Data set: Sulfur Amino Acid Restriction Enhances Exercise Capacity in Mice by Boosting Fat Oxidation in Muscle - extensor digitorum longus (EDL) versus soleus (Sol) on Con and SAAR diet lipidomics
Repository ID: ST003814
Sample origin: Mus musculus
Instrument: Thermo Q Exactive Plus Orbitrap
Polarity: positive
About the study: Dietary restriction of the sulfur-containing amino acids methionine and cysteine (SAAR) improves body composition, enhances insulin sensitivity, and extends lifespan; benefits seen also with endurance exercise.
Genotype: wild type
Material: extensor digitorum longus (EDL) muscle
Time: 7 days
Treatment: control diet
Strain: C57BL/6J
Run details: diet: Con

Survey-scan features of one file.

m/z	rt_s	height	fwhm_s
884.529	510	4.4e5	44
341.247	510	4.2e5	72
608.393	510	3.6e5	10
755.531	510	3.2e5	7
538.447	510	2.8e5	106
848.631	510	2.6e5	7
478.353	510	2.6e5	10
363.287	512	1.9e6	10
570.458	512	1.6e6	11
363.325	512	1.3e6	11
336.326	512	1.2e6	10
398.363	512	1.0e6	14
305.283	512	6.7e5	11
383.352	512	6.0e5	10
540.366	512	4.1e5	8
904.552	512	3.2e5	50
295.300	512	2.9e5	8
412.321	512	2.8e5	17
392.314	512	2.7e5	7
504.368	512	2.7e5	11
717.614	512	2.5e5	11
468.441	513	2.0e6	13
544.338	513	1.6e6	10
480.441	513	1.6e6	11
706.453	513	1.1e6	11
482.457	513	7.2e5	14
403.318	513	7.2e5	11
440.410	513	6.1e5	13
303.223	513	4.0e5	15
330.243	513	3.9e5	8
733.518	513	3.3e5	11
399.308	513	2.5e5	20
313.216	515	2.0e6	20
846.652	515	7.0e5	10
804.604	515	3.8e5	10
711.505	515	3.6e5	8
372.230	516	2.3e6	10
269.190	516	1.9e6	11
440.374	516	1.3e6	11
283.263	516	9.0e5	70
393.336	516	5.2e5	21
462.298	516	3.2e5	7
556.457	516	3.1e5	118
454.308	516	2.8e5	7
374.305	516	2.7e5	31
309.315	516	2.7e5	7
422.363	516	2.7e5	14
633.486	516	2.6e5	13
406.368	517	2.5e6	18
271.242	517	2.4e6	15
526.432	517	2.1e6	11
363.310	517	1.7e6	10
380.337	517	1.5e6	10
400.321	517	1.2e6	21
265.195	517	7.1e5	11
310.237	517	7.1e5	7
482.420	517	6.9e5	63
346.274	517	5.6e5	14
395.351	517	5.4e5	24
465.394	517	4.2e5	13
689.492	517	3.7e5	8
345.240	517	3.5e5	14
329.245	519	2.2e6	20
325.310	519	7.7e5	13
253.195	519	7.4e5	18
760.578	519	7.2e5	10
385.292	519	6.5e5	10
300.204	519	6.2e5	17
490.249	519	4.4e5	8
453.394	519	4.2e5	13
411.347	519	3.6e5	17
433.329	519	3.6e5	15
660.423	519	3.5e5	13
375.326	519	3.3e5	11
538.483	520	9.8e5	17
510.452	520	6.6e5	25
451.378	520	6.5e5	14
500.431	520	3.7e5	55
667.479	520	3.5e5	8
502.389	520	2.9e5	11
480.309	522	1.2e6	10
690.458	522	6.7e5	10
437.362	522	4.1e5	63
380.352	523	1.7e6	17
480.345	523	1.6e6	8
416.337	523	1.6e6	17
716.552	523	1.1e6	10
394.368	523	9.8e5	17
482.361	523	9.7e5	10
344.316	523	9.3e5	11
904.694	523	6.9e5	11
498.415	523	6.1e5	109
273.258	523	3.0e5	8
428.280	523	2.9e5	6
408.383	523	2.9e5	13
482.405	524	2.2e6	11
510.356	524	1.8e6	10
253.253	524	1.3e6	32
267.268	524	1.0e6	56
650.439	524	7.5e5	13
